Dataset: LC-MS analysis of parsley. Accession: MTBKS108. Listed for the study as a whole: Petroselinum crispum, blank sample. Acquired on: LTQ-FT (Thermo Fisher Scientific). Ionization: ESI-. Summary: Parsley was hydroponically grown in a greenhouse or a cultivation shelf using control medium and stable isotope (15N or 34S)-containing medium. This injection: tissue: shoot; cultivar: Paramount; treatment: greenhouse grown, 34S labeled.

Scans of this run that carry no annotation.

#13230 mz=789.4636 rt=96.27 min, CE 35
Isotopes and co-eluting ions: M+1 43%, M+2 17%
strong (>30%): 539.3204
medium (5-30%): 533.3635 771.1628 538.4930 540.3848 226.9495

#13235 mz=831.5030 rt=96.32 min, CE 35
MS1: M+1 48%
strong (>30%): 553.3248 391.3194 255.2913
medium (5-30%): 770.4549 571.3959 575.2487 277.2649 297.0608 771.5848 241.0410

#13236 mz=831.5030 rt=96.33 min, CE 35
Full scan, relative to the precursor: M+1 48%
strong (>30%): 555.4010 554.3857 255.2373 553.2743 391.1958 392.3087
medium (5-30%): 256.3210 573.3722 241.1037 297.0467

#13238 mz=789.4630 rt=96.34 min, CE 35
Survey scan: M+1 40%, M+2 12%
strong (>30%): 539.3523
medium (5-30%): 533.2425 538.3205 540.2844
weak (<5%): 226.9799

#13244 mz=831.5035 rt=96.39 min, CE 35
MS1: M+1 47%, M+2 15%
strong (>30%): 553.2784 391.2122
medium (5-30%): 571.2562 770.4612 575.3456 277.2393 241.1102 297.1348 771.5013 413.2297

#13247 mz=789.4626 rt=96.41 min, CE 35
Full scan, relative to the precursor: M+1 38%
strong (>30%): 539.2968 533.3032
medium (5-30%): 540.2980 227.0726 537.3325 534.2488

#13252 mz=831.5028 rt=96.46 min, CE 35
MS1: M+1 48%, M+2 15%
strong (>30%): 553.2913 391.2316 255.3228
medium (5-30%): 770.4953 571.3213 575.3090 277.3211 297.0333 241.0847 771.4824

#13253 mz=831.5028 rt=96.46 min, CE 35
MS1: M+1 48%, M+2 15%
strong (>30%): 553.3989 255.2080 391.2414 554.4308
medium (5-30%): 571.3481 297.0835 575.3069 392.3210 241.0569 277.2603

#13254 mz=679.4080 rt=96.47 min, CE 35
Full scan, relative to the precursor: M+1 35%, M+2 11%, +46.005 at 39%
strong (>30%): 277.3233 211.1298 429.2663 249.1070 661.6603 447.1498 635.2398
medium (5-30%): 615.2221 401.2336 415.3287

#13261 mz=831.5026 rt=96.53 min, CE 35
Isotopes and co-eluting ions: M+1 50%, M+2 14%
strong (>30%): 553.3018 255.2704 391.1877 554.4174
medium (5-30%): 571.3206 575.2955 277.1803 241.0227 297.0811 392.2353

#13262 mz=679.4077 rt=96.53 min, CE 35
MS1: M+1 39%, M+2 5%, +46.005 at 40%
strong (>30%): 249.2405 447.2280 635.4699 401.2375 429.2944 634.7527 661.5448 557.2889 253.0981 419.0456

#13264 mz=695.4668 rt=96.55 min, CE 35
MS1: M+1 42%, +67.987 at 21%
strong (>30%): 279.3440 415.3076 433.3266
medium (5-30%): 631.1486 659.2363 677.4864

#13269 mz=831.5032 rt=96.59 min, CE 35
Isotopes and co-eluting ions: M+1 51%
strong (>30%): 553.2940 391.2474 255.2783 554.4185 571.4251
medium (5-30%): 241.0537 277.2372 575.3065 297.0160 392.1992

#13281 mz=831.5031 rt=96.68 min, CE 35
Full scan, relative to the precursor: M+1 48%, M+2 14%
strong (>30%): 555.4137 554.3324 255.2945 553.3498 392.2495 391.3904 577.4515 277.2303 256.2505 393.2548

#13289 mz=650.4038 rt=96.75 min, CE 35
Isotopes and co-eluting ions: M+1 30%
strong (>30%): 215.2185 255.2447 452.3614
medium (5-30%): 606.2834 412.2579 631.5788
weak (<5%): 587.6678

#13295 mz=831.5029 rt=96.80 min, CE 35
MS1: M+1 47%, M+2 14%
strong (>30%): 553.3220 391.2563 255.2592
medium (5-30%): 770.4645 571.3934 575.2936 277.1975 241.0519 297.0369 771.6024

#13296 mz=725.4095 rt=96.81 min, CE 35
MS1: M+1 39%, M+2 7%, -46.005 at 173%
strong (>30%): 679.2658
medium (5-30%): 277.3206 707.3034 401.2224
weak (<5%): 279.3229

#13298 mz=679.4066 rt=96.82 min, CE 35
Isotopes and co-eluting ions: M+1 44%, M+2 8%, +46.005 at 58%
strong (>30%): 277.3124 278.3477
medium (5-30%): 401.2106 419.1453 402.2319 211.1877 420.1162 253.0834 513.2260 661.9112

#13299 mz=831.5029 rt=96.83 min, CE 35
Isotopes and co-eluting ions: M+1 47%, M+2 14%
strong (>30%): 554.3779 555.2675 553.3702 392.3712 255.2708
medium (5-30%): 576.3415 277.3017 577.1470 391.3107 815.6533

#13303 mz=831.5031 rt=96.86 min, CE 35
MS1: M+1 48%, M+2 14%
strong (>30%): 553.4305 391.3062 770.4814 571.3820
medium (5-30%): 277.3324 575.3550 297.0445 241.0467 413.2986 771.4630

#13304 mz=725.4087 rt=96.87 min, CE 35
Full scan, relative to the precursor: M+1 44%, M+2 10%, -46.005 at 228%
strong (>30%): 679.1597
medium (5-30%): 277.1944 707.5843 401.2758

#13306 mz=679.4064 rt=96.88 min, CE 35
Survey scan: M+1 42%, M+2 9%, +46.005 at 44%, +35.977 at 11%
strong (>30%): 277.2560 278.2401
medium (5-30%): 401.2595 661.6595 402.1262 514.0248 419.0844 211.1649 447.2662 634.3112

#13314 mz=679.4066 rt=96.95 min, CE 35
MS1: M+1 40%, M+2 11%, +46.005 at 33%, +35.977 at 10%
strong (>30%): 277.2484
medium (5-30%): 401.2961 419.2779 513.1149 211.1846 253.0938 661.5237 249.2355 635.2927 429.0540

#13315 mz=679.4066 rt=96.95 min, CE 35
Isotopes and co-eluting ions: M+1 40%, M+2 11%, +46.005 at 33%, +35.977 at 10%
strong (>30%): 277.1888
medium (5-30%): 401.3117 635.9718 420.1849 513.0781 514.0969 402.2681 249.2036 211.1070 661.8593

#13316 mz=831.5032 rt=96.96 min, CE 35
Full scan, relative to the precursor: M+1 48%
strong (>30%): 554.3958 391.2889 555.3929 553.3625 256.2829 572.2614 392.2891 393.0953 576.7193 278.3201

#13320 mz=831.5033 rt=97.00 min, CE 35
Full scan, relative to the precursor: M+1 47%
strong (>30%): 553.2802 255.2192 391.2078 554.3776
medium (5-30%): 575.3127 571.3250 241.0724 277.1943 297.0157 392.3000

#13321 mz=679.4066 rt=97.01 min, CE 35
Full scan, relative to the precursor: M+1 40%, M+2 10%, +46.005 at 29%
strong (>30%): 277.2435
medium (5-30%): 401.2728 513.0222 419.1824 635.4001 249.2109 660.6519 211.1660 633.3983
weak (<5%): 253.1095

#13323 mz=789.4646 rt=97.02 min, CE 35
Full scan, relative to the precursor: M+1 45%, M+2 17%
strong (>30%): 539.3114 533.2740
medium (5-30%): 226.9749 537.6783 540.4463

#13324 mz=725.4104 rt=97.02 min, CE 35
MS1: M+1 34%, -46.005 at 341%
strong (>30%): 679.2197 707.5344
medium (5-30%): 279.2048 706.7670 681.5295 705.0709 605.7078 655.7888 695.7023
weak (<5%): 696.5632

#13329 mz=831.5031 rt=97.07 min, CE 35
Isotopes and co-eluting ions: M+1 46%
strong (>30%): 553.3914 391.2815 255.2876 554.4711
medium (5-30%): 277.2757 571.3326 241.0334 297.0157 575.3003 392.2531

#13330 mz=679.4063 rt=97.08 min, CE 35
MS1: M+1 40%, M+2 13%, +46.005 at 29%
strong (>30%): 277.1982
medium (5-30%): 401.3221 513.1019 211.1910 419.3139 635.3807 447.3344 253.2105 415.4447 429.3403

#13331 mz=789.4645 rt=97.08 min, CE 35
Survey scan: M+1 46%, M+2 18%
strong (>30%): 539.4015 533.2586
medium (5-30%): 227.0428 538.3954 534.3151
weak (<5%): 540.4067

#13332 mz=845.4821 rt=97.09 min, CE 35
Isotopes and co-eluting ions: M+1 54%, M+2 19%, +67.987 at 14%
strong (>30%): 699.4603
medium (5-30%): 553.5494 780.9974 681.5473
weak (<5%): 535.4484

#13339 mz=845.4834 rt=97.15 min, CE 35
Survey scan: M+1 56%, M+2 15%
strong (>30%): 699.4645
medium (5-30%): 553.4806 780.9341
weak (<5%): 681.4992 535.5378

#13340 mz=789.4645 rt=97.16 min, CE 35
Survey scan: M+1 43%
strong (>30%): 539.4088
medium (5-30%): 533.3021 538.5300 540.3735 227.1020 557.3790
weak (<5%): 532.2969

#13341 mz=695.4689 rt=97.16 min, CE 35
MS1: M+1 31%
strong (>30%): 279.2356 415.2875 433.3188
medium (5-30%): 631.0539
weak (<5%): 676.6132

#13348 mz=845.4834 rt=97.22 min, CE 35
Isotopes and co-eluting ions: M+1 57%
strong (>30%): 699.5397
medium (5-30%): 553.5861 780.9468
weak (<5%): 681.5654

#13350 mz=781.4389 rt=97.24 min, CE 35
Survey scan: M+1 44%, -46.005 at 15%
strong (>30%): 735.5078
medium (5-30%): 277.2024 457.1808 475.1160
weak (<5%): 762.7236 763.5629

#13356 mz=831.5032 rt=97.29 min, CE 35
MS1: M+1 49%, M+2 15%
strong (>30%): 553.2969 255.2698 391.2421
medium (5-30%): 770.4499 571.3606 575.2492 277.2428 241.0372 297.0214 771.4305

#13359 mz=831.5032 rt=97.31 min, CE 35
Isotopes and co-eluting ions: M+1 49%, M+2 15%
strong (>30%): 553.3931 555.3418 554.2794 255.2193 392.3699 391.1890 241.0750
medium (5-30%): 393.2440 815.5118 573.2743

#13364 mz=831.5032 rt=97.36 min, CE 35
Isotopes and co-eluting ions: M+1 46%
strong (>30%): 553.3666 391.3013 255.3060
medium (5-30%): 571.3781 575.3272 277.3283 241.1490 770.5303 771.5589 297.1140

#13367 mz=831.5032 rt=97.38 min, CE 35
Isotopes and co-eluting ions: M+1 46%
strong (>30%): 555.2841 554.4518 255.2678 553.3555 391.3625 392.2396
medium (5-30%): 241.0410 393.3775 577.3484 787.4676

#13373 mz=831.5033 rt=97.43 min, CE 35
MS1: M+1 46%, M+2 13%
strong (>30%): 553.4064 391.3156 255.3108
medium (5-30%): 770.5269 571.3253 277.2456 575.3852 240.9802 297.0224 771.5994

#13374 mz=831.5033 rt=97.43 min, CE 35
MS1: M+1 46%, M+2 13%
strong (>30%): 553.2752 391.2635 255.2206 554.3906
medium (5-30%): 571.2729 241.0500 277.2056 297.1128 392.2658 575.3062

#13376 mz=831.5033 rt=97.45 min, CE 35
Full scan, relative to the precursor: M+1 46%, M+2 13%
strong (>30%): 555.2731 554.3618 553.3735 391.4742 255.2377 392.4449 393.3547
medium (5-30%): 278.0887 576.3990 297.0990

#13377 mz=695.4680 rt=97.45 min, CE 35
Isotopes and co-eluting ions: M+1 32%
strong (>30%): 279.3346 415.3282 631.1071
medium (5-30%): 433.2876 677.4488
weak (<5%): 648.8998 417.4398 634.4882

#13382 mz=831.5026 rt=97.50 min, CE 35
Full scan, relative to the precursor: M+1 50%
strong (>30%): 553.3168 255.2678 391.3034 554.4292
medium (5-30%): 571.3788 277.2351 297.1027 241.0783 575.4117 392.3657

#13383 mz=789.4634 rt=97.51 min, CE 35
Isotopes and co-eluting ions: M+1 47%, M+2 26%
strong (>30%): 539.3062 533.2503
medium (5-30%): 538.6426 540.3646 227.1333
weak (<5%): 771.5602 537.2986 534.3087

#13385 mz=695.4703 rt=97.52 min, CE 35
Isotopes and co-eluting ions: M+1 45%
strong (>30%): 279.3256 415.3022 433.3389
medium (5-30%): 630.9898 677.3706

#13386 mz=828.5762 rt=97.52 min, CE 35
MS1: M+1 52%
strong (>30%): 768.4564
weak (<5%): 784.8546

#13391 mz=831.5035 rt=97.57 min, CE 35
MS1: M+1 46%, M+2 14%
strong (>30%): 553.3329 391.2525 554.3175
medium (5-30%): 571.4119 241.0916 277.2672 297.0525 392.3400 575.3215 576.3560

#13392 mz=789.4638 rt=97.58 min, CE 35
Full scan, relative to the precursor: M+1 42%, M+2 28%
strong (>30%): 539.3847 533.2305
medium (5-30%): 538.6255 540.2430 226.9723
weak (<5%): 537.4699

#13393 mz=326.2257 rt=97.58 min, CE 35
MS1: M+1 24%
strong (>30%): 134.9789 182.9885
medium (5-30%): 257.2412 174.0619 184.0385 242.1568 188.9807 185.1145 175.0667 307.3566

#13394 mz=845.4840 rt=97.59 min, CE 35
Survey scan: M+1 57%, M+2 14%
strong (>30%): 699.4696
medium (5-30%): 553.4971 780.9305 681.5939

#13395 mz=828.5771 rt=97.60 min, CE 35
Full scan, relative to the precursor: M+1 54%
strong (>30%): 768.5202

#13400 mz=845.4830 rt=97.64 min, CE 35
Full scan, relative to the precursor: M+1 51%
strong (>30%): 699.5543
medium (5-30%): 553.4695 681.4567
weak (<5%): 535.4289 780.9826

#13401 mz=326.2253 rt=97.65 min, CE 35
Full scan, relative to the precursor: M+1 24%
strong (>30%): 135.0495 183.0321
medium (5-30%): 242.2665 174.0783 257.1192 184.0210 189.1672 175.0842 307.3113 281.2999

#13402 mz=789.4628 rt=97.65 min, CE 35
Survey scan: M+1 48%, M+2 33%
strong (>30%): 539.3491 533.4288
medium (5-30%): 538.6991 227.0876 771.5305
weak (<5%): 540.3661 537.4862

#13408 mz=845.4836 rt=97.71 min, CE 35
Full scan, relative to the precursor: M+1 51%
strong (>30%): 699.4391
medium (5-30%): 553.5202 681.5718 535.5848

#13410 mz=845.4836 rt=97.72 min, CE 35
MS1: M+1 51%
strong (>30%): 700.5178 699.5201
medium (5-30%): 554.5357 553.5074
weak (<5%): 682.5060

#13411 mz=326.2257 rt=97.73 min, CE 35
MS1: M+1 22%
strong (>30%): 134.9735 182.9493 242.1166 184.0628
medium (5-30%): 189.0723 257.2130 174.0486 175.0742 307.2458 185.0254

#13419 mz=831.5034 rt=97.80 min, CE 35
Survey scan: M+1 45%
strong (>30%): 553.3110 391.3052
medium (5-30%): 770.5388 571.3325 575.2589 241.1022 297.1826 277.2135 771.5453 413.2045

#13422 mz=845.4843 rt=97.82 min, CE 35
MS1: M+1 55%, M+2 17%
strong (>30%): 700.4796 699.4603
medium (5-30%): 554.5640 553.6473 682.6279
weak (<5%): 536.4454

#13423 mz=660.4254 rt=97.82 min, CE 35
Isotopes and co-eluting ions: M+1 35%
strong (>30%): 279.2278 201.1704 476.3049
weak (<5%): 398.4019

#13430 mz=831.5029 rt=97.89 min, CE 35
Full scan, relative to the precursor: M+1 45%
strong (>30%): 553.3656 391.1948
medium (5-30%): 571.3847 575.3054 770.4808 241.0393 297.1380 771.5311 413.3238
weak (<5%): 593.2546

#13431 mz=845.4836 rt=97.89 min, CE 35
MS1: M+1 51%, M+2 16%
strong (>30%): 700.4410 699.6213
medium (5-30%): 554.5414 553.4300 682.3848

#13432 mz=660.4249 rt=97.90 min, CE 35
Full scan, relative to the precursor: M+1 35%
strong (>30%): 279.2116 201.1984 476.3544
weak (<5%): 380.3619 458.3240 398.4062

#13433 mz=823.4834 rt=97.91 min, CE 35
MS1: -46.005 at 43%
strong (>30%): 787.5224 805.5658 279.3135 327.2794 777.2173 786.8130 763.6302
medium (5-30%): 505.4534 619.0018 764.5298

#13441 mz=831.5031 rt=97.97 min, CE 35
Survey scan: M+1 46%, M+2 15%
strong (>30%): 553.3546 391.3492
medium (5-30%): 770.5165 571.3569 575.3662 277.3131 297.0318 241.0544 413.3427 771.6147

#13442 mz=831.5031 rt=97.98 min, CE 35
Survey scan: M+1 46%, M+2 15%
strong (>30%): 553.2974 391.2651 255.2342 554.3728
medium (5-30%): 571.2884 297.1171 256.3130 392.2447 575.2543 277.2430

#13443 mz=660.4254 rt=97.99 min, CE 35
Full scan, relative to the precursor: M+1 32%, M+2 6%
strong (>30%): 279.2988 201.1806 476.3679
weak (<5%): 380.3621 458.3454

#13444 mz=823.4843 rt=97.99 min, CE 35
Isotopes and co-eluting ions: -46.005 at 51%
strong (>30%): 805.1755 787.0734 787.8713 679.3643 777.3659 759.8973 457.5409 763.1231 805.8235
medium (5-30%): 802.1187

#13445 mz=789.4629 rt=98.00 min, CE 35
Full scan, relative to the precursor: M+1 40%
strong (>30%): 539.3629 533.3638
medium (5-30%): 538.3962 227.0644 540.4102
weak (<5%): 771.7142

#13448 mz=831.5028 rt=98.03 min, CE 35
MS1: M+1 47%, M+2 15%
strong (>30%): 553.3407 554.3781 391.3314 255.1989
medium (5-30%): 277.3144 575.3168 241.0881 392.3252 571.3243 256.2534

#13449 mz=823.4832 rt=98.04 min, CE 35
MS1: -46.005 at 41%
strong (>30%): 805.5406 787.5692 804.4634 252.8649
medium (5-30%): 721.5557 466.7980 786.5075 779.3726 733.2823 277.3026

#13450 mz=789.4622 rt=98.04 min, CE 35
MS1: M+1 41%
strong (>30%): 539.3517 533.2260
medium (5-30%): 227.1320 540.4184 538.2490
weak (<5%): 771.3710

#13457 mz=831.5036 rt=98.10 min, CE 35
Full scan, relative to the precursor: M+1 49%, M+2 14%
strong (>30%): 553.3093 391.2352 554.3450 255.2064
medium (5-30%): 571.4686 277.3202 241.0904 297.1516 256.3120 575.3018

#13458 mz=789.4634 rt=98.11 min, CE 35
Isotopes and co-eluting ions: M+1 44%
strong (>30%): 539.2451 533.3680
medium (5-30%): 540.2289 537.3941

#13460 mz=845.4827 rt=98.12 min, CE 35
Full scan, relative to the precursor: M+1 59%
strong (>30%): 699.5390
medium (5-30%): 553.5357 781.0604 681.4929
weak (<5%): 535.4360

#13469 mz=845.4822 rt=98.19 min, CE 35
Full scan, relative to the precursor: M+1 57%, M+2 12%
strong (>30%): 699.4612
medium (5-30%): 553.4841 780.9994 681.4476
weak (<5%): 535.4594

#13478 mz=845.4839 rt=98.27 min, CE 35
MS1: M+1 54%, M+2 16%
strong (>30%): 699.5197
medium (5-30%): 553.4763 781.0192 681.5026

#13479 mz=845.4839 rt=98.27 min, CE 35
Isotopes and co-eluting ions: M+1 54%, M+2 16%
strong (>30%): 700.4370 699.5831
medium (5-30%): 554.5702 553.4518 682.4745

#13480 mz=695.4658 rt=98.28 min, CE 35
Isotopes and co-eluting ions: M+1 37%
strong (>30%): 415.2053 279.2449 433.1556 630.9167
medium (5-30%): 676.7979 677.5640
weak (<5%): 651.4028 634.9913

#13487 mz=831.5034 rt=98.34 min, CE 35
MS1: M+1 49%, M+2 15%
strong (>30%): 553.3257 255.2863 391.3059 770.4912
medium (5-30%): 277.1976 571.3060 575.2870 241.0332 297.0672 771.5874

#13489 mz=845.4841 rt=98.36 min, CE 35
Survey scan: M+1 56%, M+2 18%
strong (>30%): 700.4670 699.4326
medium (5-30%): 554.5807 553.5114 682.6144

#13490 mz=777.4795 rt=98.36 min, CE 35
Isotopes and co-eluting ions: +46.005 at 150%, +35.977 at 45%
strong (>30%): 527.1318 291.3524 249.1554 759.7269 732.8276 709.7110 719.3787 733.8824 713.0983
medium (5-30%): 717.4295

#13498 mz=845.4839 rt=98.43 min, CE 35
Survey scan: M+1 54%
strong (>30%): 700.5316 699.4667
medium (5-30%): 554.5884 553.4649
weak (<5%): 682.5085 536.6096

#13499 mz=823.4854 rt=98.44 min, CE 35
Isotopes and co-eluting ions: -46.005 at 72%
strong (>30%): 787.6271 805.4971
medium (5-30%): 745.0616 769.6310 777.8376 774.8125 495.3745 617.6005 345.4192 655.5142

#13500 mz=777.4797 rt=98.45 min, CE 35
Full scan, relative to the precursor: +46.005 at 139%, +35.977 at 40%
strong (>30%): 249.2797 759.2244 731.0533 527.2521 713.0229 709.4813 523.3176 309.1914
medium (5-30%): 667.1149 252.9128

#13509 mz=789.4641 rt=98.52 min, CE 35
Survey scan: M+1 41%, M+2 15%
strong (>30%): 539.2848
medium (5-30%): 533.3049 540.5004 227.0402
weak (<5%): 771.3475 537.3509 532.6857

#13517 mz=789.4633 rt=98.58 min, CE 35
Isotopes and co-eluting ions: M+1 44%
strong (>30%): 539.2988 533.3883
medium (5-30%): 538.6203 540.3997 227.1370 771.5441

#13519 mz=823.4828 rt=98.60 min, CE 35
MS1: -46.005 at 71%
strong (>30%): 786.3687 787.6345 777.2463 564.3812 805.2457 563.4932 497.4581 749.0207
medium (5-30%): 738.3569 503.4120

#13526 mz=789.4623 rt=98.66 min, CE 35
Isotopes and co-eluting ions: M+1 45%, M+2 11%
strong (>30%): 539.3791 533.3777
medium (5-30%): 538.4314 227.0286
weak (<5%): 537.3842 532.5482

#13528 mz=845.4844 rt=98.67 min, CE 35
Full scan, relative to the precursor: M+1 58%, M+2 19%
strong (>30%): 699.4501
medium (5-30%): 553.4747 780.8627 681.5506

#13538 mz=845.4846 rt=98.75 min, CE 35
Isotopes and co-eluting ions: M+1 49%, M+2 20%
strong (>30%): 699.4434
medium (5-30%): 781.0104 553.5169 681.4099

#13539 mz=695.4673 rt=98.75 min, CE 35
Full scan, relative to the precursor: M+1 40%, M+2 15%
strong (>30%): 279.3497 415.2843 433.3737
medium (5-30%): 631.0740 677.6711 676.7330
weak (<5%): 651.5118

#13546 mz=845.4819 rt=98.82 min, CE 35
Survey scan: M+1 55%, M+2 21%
strong (>30%): 699.4794
medium (5-30%): 780.9324 553.4929 681.4716

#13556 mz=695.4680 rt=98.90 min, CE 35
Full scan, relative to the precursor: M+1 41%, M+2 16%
strong (>30%): 279.3430 415.1892 433.2753
medium (5-30%): 631.0484 677.5546 676.6321 635.3262
weak (<5%): 651.2728

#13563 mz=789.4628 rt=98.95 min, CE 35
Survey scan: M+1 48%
strong (>30%): 539.2969 540.4062 533.4316
medium (5-30%): 534.2780 227.0251 771.7827 730.5848
weak (<5%): 745.9667 541.3289

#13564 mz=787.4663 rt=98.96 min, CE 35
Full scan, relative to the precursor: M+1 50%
strong (>30%): 537.3537 531.3010
medium (5-30%): 538.5400 225.0375 740.8608

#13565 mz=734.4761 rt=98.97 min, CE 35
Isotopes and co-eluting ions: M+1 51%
strong (>30%): 277.2464 278.3220
medium (5-30%): 474.3977 717.7548 475.3654 483.4234
weak (<5%): 456.4208 716.6429

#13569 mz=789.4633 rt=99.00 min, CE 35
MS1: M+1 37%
strong (>30%): 539.2787 533.3466
medium (5-30%): 540.3575 227.0225

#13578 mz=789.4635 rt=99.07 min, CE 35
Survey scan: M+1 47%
strong (>30%): 539.3640 533.2185
medium (5-30%): 538.2684 227.0803
weak (<5%): 540.3813 533.9814

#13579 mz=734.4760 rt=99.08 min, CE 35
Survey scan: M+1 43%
strong (>30%): 277.2952
medium (5-30%): 474.3195
weak (<5%): 715.7040

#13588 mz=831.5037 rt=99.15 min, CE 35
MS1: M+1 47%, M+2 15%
strong (>30%): 553.2888 554.3141 255.3172 391.2611
medium (5-30%): 277.1923 571.3989 297.1634 786.6349 575.3470 256.2456

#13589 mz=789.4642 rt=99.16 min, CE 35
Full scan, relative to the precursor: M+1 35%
strong (>30%): 539.3498 533.3116
medium (5-30%): 538.6909 540.4094 226.9286
weak (<5%): 537.3299

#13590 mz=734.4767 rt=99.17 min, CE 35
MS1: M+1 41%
strong (>30%): 277.3473
medium (5-30%): 474.3976
weak (<5%): 715.6661

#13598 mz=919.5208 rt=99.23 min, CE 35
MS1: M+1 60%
strong (>30%): 773.5026
medium (5-30%): 505.3080 487.3011 431.3052 413.3268 755.4770

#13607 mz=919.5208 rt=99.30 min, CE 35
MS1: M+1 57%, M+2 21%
strong (>30%): 773.4368
medium (5-30%): 505.3033 487.3174 431.3398 413.3504
weak (<5%): 755.5206

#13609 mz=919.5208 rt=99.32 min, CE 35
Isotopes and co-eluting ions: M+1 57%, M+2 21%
strong (>30%): 774.4839 773.5004
medium (5-30%): 506.4163 505.2999 487.3335 756.5701 488.5318 413.4155 431.3942

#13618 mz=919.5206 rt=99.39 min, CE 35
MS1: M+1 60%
strong (>30%): 773.4927
medium (5-30%): 505.3996 487.4095 431.4230 413.3024
weak (<5%): 755.5197

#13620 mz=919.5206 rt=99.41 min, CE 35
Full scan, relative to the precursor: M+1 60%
strong (>30%): 774.5186 773.6549
medium (5-30%): 505.3672 506.3912 487.3331 431.3217 413.3295 488.3802 756.5815 432.3398

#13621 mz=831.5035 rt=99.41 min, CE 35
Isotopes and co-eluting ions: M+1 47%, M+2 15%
strong (>30%): 553.4186 391.2681 255.2827 770.5012
medium (5-30%): 277.3024 571.3439 241.0906 575.3678 297.1817 771.5215

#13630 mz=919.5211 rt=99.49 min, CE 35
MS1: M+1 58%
strong (>30%): 774.5357 773.6340
medium (5-30%): 505.3001 506.3579 431.3787 488.3509 487.3166 756.5673 413.3332
weak (<5%): 414.3726

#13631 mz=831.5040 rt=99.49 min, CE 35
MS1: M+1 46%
strong (>30%): 553.4004 391.3369 255.3040 770.4500
medium (5-30%): 575.4224 277.3091 571.3973 771.5108 241.0517 413.3188

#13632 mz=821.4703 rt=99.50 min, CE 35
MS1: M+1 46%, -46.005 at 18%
strong (>30%): 775.2846 761.3596 289.2741 803.5549 539.1818 758.7267
medium (5-30%): 506.9993 525.1215 540.0490 757.4080

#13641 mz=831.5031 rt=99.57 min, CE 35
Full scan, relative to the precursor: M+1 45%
strong (>30%): 553.2909 391.3317 770.4455 571.4379
medium (5-30%): 575.4855 241.0441 277.1596 297.0567 771.5312 413.2462

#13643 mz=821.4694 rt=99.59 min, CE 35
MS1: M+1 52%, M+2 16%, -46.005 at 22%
strong (>30%): 775.1379 803.7625 289.3421 786.6216
medium (5-30%): 757.2064 775.8944 759.4794 543.5529 803.0737 507.2165
